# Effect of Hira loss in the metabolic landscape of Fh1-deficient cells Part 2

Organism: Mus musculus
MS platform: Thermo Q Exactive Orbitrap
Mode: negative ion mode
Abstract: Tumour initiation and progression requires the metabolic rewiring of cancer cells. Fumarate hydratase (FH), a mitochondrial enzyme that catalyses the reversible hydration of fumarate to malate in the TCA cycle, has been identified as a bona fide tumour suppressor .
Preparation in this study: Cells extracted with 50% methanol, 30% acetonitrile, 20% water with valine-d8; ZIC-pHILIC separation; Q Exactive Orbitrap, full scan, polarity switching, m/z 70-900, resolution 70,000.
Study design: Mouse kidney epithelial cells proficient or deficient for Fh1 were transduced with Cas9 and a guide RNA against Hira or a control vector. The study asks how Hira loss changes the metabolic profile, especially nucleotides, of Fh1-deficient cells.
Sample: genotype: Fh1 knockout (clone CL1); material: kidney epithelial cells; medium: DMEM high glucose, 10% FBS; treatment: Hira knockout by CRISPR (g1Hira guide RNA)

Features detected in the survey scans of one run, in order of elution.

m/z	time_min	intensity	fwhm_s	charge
630.122	9.67	4.0e5	9	-
106.981	9.67	3.1e5	16	-
286.060	9.67	2.9e5	12	-
297.047	9.67	1.7e5	64	-
124.018	9.69	3.1e5	9	-
346.128	9.69	1.7e5	11	-
636.176	9.69	1.4e5	6	-
436.159	9.71	1.2e6	12	1
637.196	9.71	3.9e5	12	-
268.104	9.71	3.3e5	9	-
75.009	9.71	3.1e5	60	-
511.161	9.71	1.8e5	9	-
183.082	9.71	1.7e5	40	-
227.093	9.71	1.4e5	33	-
887.224	9.71	1.2e5	7	-
131.059	9.71	1.2e5	10	-
141.075	9.71	1.0e5	15	-
124.040	9.71	9.8e4	10	-
328.117	9.73	6.7e5	11	-
292.073	9.73	5.2e5	15	-
202.083	9.73	3.8e5	16	-
131.066	9.73	3.3e5	12	-
189.077	9.73	2.4e5	33	-
643.251	9.73	2.4e5	11	-
762.211	9.73	2.1e5	9	-
88.044	9.73	1.9e5	4	-
692.244	9.73	1.5e5	4	-
364.093	9.73	1.5e5	15	-
768.264	9.73	1.1e5	5	-
166.040	9.73	1.1e5	9	-
302.101	9.75	1.1e6	14	-
316.117	9.75	8.4e5	12	-
638.215	9.75	4.1e5	14	-
294.070	9.75	2.1e5	11	-
88.049	9.75	1.8e5	9	-
88.043	9.75	1.6e5	11	-
345.143	9.75	1.5e5	10	-
376.138	9.75	1.4e5	14	-
170.082	9.75	1.3e5	33	-
112.052	9.77	5.9e5	90	-
348.087	9.77	4.9e5	10	-
769.285	9.77	2.7e5	10	1
423.158	9.77	2.7e5	15	-
181.027	9.77	2.7e5	14	-
341.150	9.77	2.6e5	16	-
763.230	9.77	2.2e5	17	-
349.162	9.77	1.8e5	16	-
277.059	9.77	1.4e5	12	-
306.087	9.77	1.1e5	21	-
557.189	9.77	1.0e5	5	-
283.106	9.77	9.9e4	10	-
95.980	9.77	9.7e4	31	-
286.138	9.77	9.1e4	25	-
89.038	9.77	9.0e4	16	-
136.040	9.77	8.9e4	41	-
279.077	9.80	1.1e6	17	1
428.110	9.80	7.6e5	10	1
513.199	9.80	5.5e5	11	1
230.020	9.80	5.1e5	14	-
575.199	9.80	4.7e5	10	-
300.086	9.80	3.7e5	11	-
644.270	9.80	3.4e5	9	1
78.959	9.80	2.7e5	11	-
213.017	9.80	2.2e5	14	-
192.988	9.80	2.1e5	14	-
125.001	9.80	2.0e5	12	-
187.061	9.80	1.6e5	31	-
693.263	9.80	1.3e5	8	-
369.121	9.80	1.3e5	11	-
167.011	9.80	1.1e5	12	-
79.526	9.80	1.1e5	10	-
93.019	9.80	1.0e5	35	-
152.044	9.80	1.0e5	12	-
321.050	9.80	9.0e4	7	-
411.166	9.82	1.0e6	16	1
239.140	9.82	7.1e5	81	-
184.061	9.82	3.7e5	96	-
152.996	9.82	3.6e5	14	-
162.077	9.82	2.7e5	11	-
137.036	9.82	2.6e5	31	-
215.093	9.82	2.3e5	28	-
303.096	9.82	1.9e5	14	-
258.039	9.82	1.6e5	12	-
775.337	9.82	1.1e5	6	-
894.299	9.82	1.1e5	10	-
191.129	9.82	1.1e5	31	-
175.061	9.82	9.4e4	9	-
93.046	9.84	2.5e5	31	-
78.958	9.84	1.7e5	11	-
442.126	9.84	1.2e5	9	-
216.088	9.84	1.2e5	30	-
299.102	9.84	1.1e5	10	-
895.317	9.84	1.1e5	10	-
303.105	9.84	1.0e5	11	-
303.145	9.84	9.8e4	8	-
241.072	9.84	9.6e4	8	-
171.029	9.84	9.3e4	9	-
187.097	9.86	1.2e5	35	-
170.102	9.86	8.8e4	29	-
155.059	9.88	3.9e5	29	-
127.051	9.88	1.8e5	13	-
407.080	9.88	1.5e5	18	-
668.269	9.88	1.4e5	13	-
111.045	9.88	9.2e4	16	-
169.123	9.88	8.8e4	55	-
129.092	9.90	1.1e6	8	-
108.013	9.90	4.4e5	4	-
116.080	9.90	2.3e5	204	-
131.046	9.90	1.9e5	15	-
341.121	9.90	1.5e5	15	-
122.025	9.90	1.1e5	45	-
309.132	9.92	7.8e5	21	1
154.055	9.92	2.1e5	8	-
354.073	9.92	1.8e5	19	-
228.064	9.92	9.4e4	9	-
282.066	9.94	3.3e5	18	1
301.059	9.94	1.5e5	16	-
592.199	9.94	1.2e5	11	-
219.164	9.94	1.1e5	20	-
336.142	9.94	1.0e5	20	-
288.120	9.96	3.0e5	11	-
110.072	9.96	2.4e5	29	-
331.114	9.96	1.1e5	18	-
622.219	9.96	8.9e4	8	-
428.216	9.98	1.2e5	18	-
154.042	9.98	1.2e5	24	-
261.064	9.98	9.6e4	11	-
365.116	10.00	9.1e5	10	1
154.069	10.00	2.2e5	25	-
576.204	10.00	1.6e5	14	-
512.112	10.00	1.2e5	9	-
231.099	10.03	1.2e6	13	1
255.009	10.03	3.6e5	11	-
496.118	10.03	2.0e5	9	-
321.096	10.03	1.2e5	10	-
243.966	10.03	9.7e4	14	-
129.092	10.05	1.1e6	14	-
239.014	10.05	1.0e6	9	-
290.092	10.05	4.2e5	11	-
114.056	10.05	2.1e5	40	-
154.056	10.05	2.1e5	21	-
154.052	10.05	1.1e5	18	-
107.050	10.05	1.1e5	28	-
207.938	10.05	1.0e5	11	-
374.094	10.05	9.5e4	13	-
386.012	10.05	9.3e4	9	-
420.119	10.07	1.1e6	11	1
466.168	10.07	3.8e5	15	1
450.103	10.07	3.2e5	10	-
263.082	10.07	2.1e5	13	-
227.972	10.07	1.9e5	11	-
378.098	10.07	1.7e5	10	-
370.016	10.07	1.5e5	8	-
466.097	10.07	1.3e5	11	-
552.161	10.07	1.2e5	10	-
496.152	10.07	1.2e5	11	-
285.064	10.09	4.8e5	13	1
365.150	10.09	2.8e5	18	-
281.978	10.09	2.4e5	9	-
154.070	10.09	1.6e5	13	-
229.083	10.09	1.5e5	25	-
148.005	10.09	1.1e5	11	-
311.099	10.09	1.0e5	21	-
572.081	10.09	1.0e5	8	-
115.040	10.11	4.5e5	18	-
100.986	10.11	2.0e5	35	-
297.056	10.11	1.5e5	9	-
392.195	10.11	1.4e5	20	-
176.044	10.11	1.3e5	18	-
530.189	10.11	1.1e5	11	-
331.072	10.15	2.7e5	18	-
248.024	10.15	9.0e4	10	-
276.064	10.17	5.5e5	6	-
135.045	10.17	2.9e5	229	-
219.187	10.17	1.0e5	24	-
325.126	10.19	7.8e5	9	1
457.168	10.19	6.9e5	9	1
300.132	10.19	6.4e5	9	1
322.114	10.19	4.2e5	6	-
319.027	10.19	2.4e5	6	-
327.141	10.19	2.1e5	8	-
487.152	10.19	1.8e5	6	-
444.116	10.19	1.3e5	5	-
146.046	10.19	1.3e5	31	-
199.098	10.19	1.0e5	35	-
379.131	10.19	1.0e5	11	-
121.051	10.19	8.8e4	30	-
292.059	10.21	2.8e5	10	-
245.078	10.21	1.6e5	9	-
168.043	10.23	6.5e5	15	-
265.021	10.23	5.6e5	24	-
402.165	10.23	2.6e5	15	-
92.022	10.23	1.8e5	44	-
336.095	10.23	1.6e5	9	-
589.210	10.23	1.5e5	7	-
241.012	10.23	1.3e5	9	-
200.997	10.23	1.3e5	14	-
240.144	10.23	1.2e5	56	-
208.057	10.23	9.7e4	9	-
481.165	10.26	9.8e5	20	1
145.109	10.26	4.5e5	7	-
145.046	10.26	4.3e5	9	-
475.148	10.26	2.2e5	17	-
229.044	10.26	1.3e5	11	-
244.987	10.26	1.2e5	6	-
85.030	10.28	6.1e5	33	-
329.087	10.28	3.7e5	19	-
607.228	10.28	2.6e5	16	-
239.077	10.28	1.8e5	9	-
113.061	10.28	1.7e5	35	-
385.147	10.30	7.2e5	15	1
96.009	10.30	4.1e5	91	-
185.155	10.30	3.1e5	229	-
128.048	10.30	1.8e5	12	-
181.039	10.30	1.6e5	14	-
213.186	10.30	1.6e5	56	-
284.268	10.30	1.6e5	30	-
403.556	10.32	7.9e5	12	2
109.041	10.32	6.6e5	10	-
106.017	10.32	2.1e5	6	-
74.025	10.32	1.8e5	7	-
194.046	10.32	1.4e5	12	-
84.046	10.32	9.5e4	16	-
145.110	10.34	9.1e5	14	-
145.076	10.34	8.8e5	11	-
808.120	10.34	7.8e5	12	1
145.047	10.34	5.8e5	14	-
110.025	10.34	1.5e5	43	-
167.044	10.36	1.0e6	26	-
243.028	10.36	9.0e5	12	-
145.082	10.36	8.8e5	6	-
145.073	10.36	7.3e5	11	-
243.039	10.36	6.7e5	22	-
97.041	10.36	3.7e5	11	-
459.170	10.36	3.2e5	17	-
91.040	10.36	3.1e5	225	-
509.099	10.36	2.1e5	6	-
254.698	10.36	1.7e5	5	-
272.089	10.36	1.6e5	9	-
158.082	10.36	1.6e5	36	-
188.068	10.38	8.3e5	14	-
145.041	10.38	7.0e5	7	-
112.052	10.38	4.2e5	97	-
123.902	10.38	3.0e5	101	-
82.030	10.38	2.3e5	12	-
318.077	10.38	2.3e5	11	-
126.020	10.38	9.9e4	11	-
307.115	10.40	5.6e5	9	-
357.154	10.40	5.2e5	19	-
145.085	10.40	3.4e5	14	-
145.030	10.40	2.0e5	12	-
145.036	10.40	1.8e5	12	-
145.089	10.40	1.7e5	7	-
203.021	10.40	1.5e5	14	-
191.129	10.40	1.1e5	19	-
155.071	10.40	1.1e5	30	-
214.049	10.42	1.8e5	9	-
95.025	10.42	1.8e5	18	-
74.991	10.42	1.8e5	27	-
358.146	10.42	1.6e5	17	-
244.171	10.42	1.0e5	4	-
114.020	10.44	7.5e5	12	-
524.201	10.44	7.4e5	22	1
308.058	10.44	3.4e5	35	-
248.033	10.44	3.0e5	11	-
692.253	10.44	2.3e5	21	-
567.238	10.44	1.9e5	11	-
735.290	10.44	1.3e5	24	-
221.150	10.44	1.2e5	54	-
246.057	10.44	9.7e4	6	-
230.022	10.44	8.9e4	9	-
277.115	10.46	6.7e5	10	-
193.035	10.46	2.1e5	16	-
476.109	10.46	1.7e5	10	-
649.216	10.46	1.5e5	12	-
124.122	10.46	1.3e5	19	-
299.098	10.48	6.1e5	8	-
342.135	10.48	2.4e5	9	-
133.087	10.48	1.8e5	66	-
433.072	10.48	1.8e5	16	-
467.149	10.48	1.6e5	6	-
322.114	10.48	1.5e5	10	-
199.134	10.48	1.1e5	35	-
311.100	10.48	9.5e4	10	-
174.077	10.48	9.1e4	10	-
140.035	10.48	8.9e4	22	-
487.178	10.50	3.9e5	13	1
319.027	10.50	2.9e5	11	-
383.194	10.50	1.8e5	29	-
188.104	10.50	1.6e5	9	-
135.030	10.50	1.4e5	23	-
341.109	10.50	1.4e5	10	-
71.014	10.50	1.1e5	19	-
223.134	10.50	1.0e5	22	-
102.056	10.53	7.2e5	119	-
120.046	10.53	1.2e5	35	-
236.078	10.53	9.9e4	16	-
335.095	10.55	1.7e5	13	-
407.125	10.55	1.2e5	13	-
219.164	10.55	1.1e5	18	-
650.177	10.55	1.0e5	9	-
203.056	10.55	8.8e4	22	-
460.144	10.57	5.5e5	10	1
482.125	10.57	3.2e5	11	-
417.107	10.57	3.0e5	10	-
439.088	10.57	2.8e5	10	-
271.037	10.59	6.9e5	10	1
231.045	10.59	3.6e5	13	-
521.100	10.59	3.3e5	6	-
215.067	10.59	2.8e5	13	-
204.034	10.59	2.4e5	14	-
168.050	10.59	2.1e5	31	-
250.053	10.59	1.5e5	14	-
369.014	10.59	1.3e5	11	-
543.083	10.59	1.3e5	8	-
202.018	10.59	1.1e5	9	-
220.029	10.61	4.3e5	11	-
374.070	10.61	2.1e5	11	-
104.035	10.61	2.0e5	6	-
142.051	10.61	1.5e5	36	-
126.056	10.61	9.2e4	19	-
347.032	10.63	4.7e5	11	-
334.106	10.63	1.4e5	10	-
591.172	10.63	1.4e5	10	-
330.980	10.65	1.6e5	9	-
328.982	10.65	1.5e5	9	-
897.191	10.65	1.2e5	6	-
348.981	10.65	1.1e5	8	-
185.118	10.65	9.0e4	26	-
140.072	10.67	9.1e5	126	-
686.101	10.67	7.2e5	9	1
175.061	10.67	2.1e5	15	-
215.056	10.67	2.1e5	23	-
266.088	10.67	1.7e5	15	-
366.106	10.67	1.5e5	8	-
189.041	10.67	1.2e5	19	-
217.048	10.67	1.1e5	7	-
93.019	10.67	1.1e5	20	-
444.199	10.67	1.0e5	9	-
90.971	10.67	8.9e4	14	-
309.110	10.69	9.2e5	9	1
596.119	10.69	4.3e5	7	-
139.007	10.69	4.3e5	11	-
164.035	10.69	3.3e5	13	-
194.906	10.69	3.2e5	9	-
80.917	10.69	3.1e5	10	-
241.145	10.69	3.0e5	11	-
116.929	10.69	2.7e5	20	-
242.104	10.69	2.3e5	11	-
209.013	10.69	2.3e5	9	-
226.109	10.69	1.8e5	9	-
875.208	10.69	1.7e5	8	-
170.082	10.69	1.5e5	15	-
229.072	10.69	1.3e5	10	-
377.086	10.69	1.2e5	5	-
95.976	10.69	1.2e5	7	-
264.109	10.69	1.2e5	10	-
111.009	10.69	1.2e5	24	-
120.013	10.69	1.1e5	18	-
174.947	10.69	1.0e5	5	-
199.098	10.69	1.0e5	20	-
404.105	10.69	1.0e5	9	-
330.077	10.69	9.5e4	5	-
331.556	10.71	9.9e5	9	2
285.135	10.71	6.6e5	12	1
293.176	10.71	5.7e5	24	1
277.050	10.71	4.4e5	14	-
157.051	10.71	4.3e5	22	-
166.018	10.71	3.2e5	6	-
434.135	10.71	2.9e5	9	-
333.060	10.71	2.8e5	9	-
156.067	10.71	2.6e5	21	-
329.124	10.71	2.5e5	34	1
331.072	10.71	2.4e5	16	-
159.066	10.71	2.3e5	26	-
307.034	10.71	2.2e5	7	-
173.045	10.71	2.2e5	49	-
278.001	10.71	2.0e5	6	-
73.794	10.71	1.8e5	9	-
215.033	10.71	1.8e5	10	-
215.093	10.71	1.7e5	9	-
201.077	10.71	1.7e5	18	-
96.960	10.71	1.6e5	11	-
265.148	10.71	1.6e5	10	-
73.793	10.71	1.5e5	9	-
154.037	10.71	1.5e5	12	-
303.146	10.71	1.3e5	7	-
202.013	10.71	1.3e5	5	-
259.057	10.71	1.2e5	9	-
201.041	10.71	1.2e5	7	-
284.268	10.71	1.1e5	23	-
211.061	10.71	1.0e5	14	-
396.167	10.71	1.0e5	15	-
444.033	10.71	1.0e5	5	-
170.102	10.71	9.7e4	14	-
245.103	10.71	9.1e4	18	-
188.093	10.73	5.9e5	9	-
284.099	10.73	5.2e5	9	-
321.131	10.73	5.1e5	9	-
238.109	10.73	4.0e5	20	1
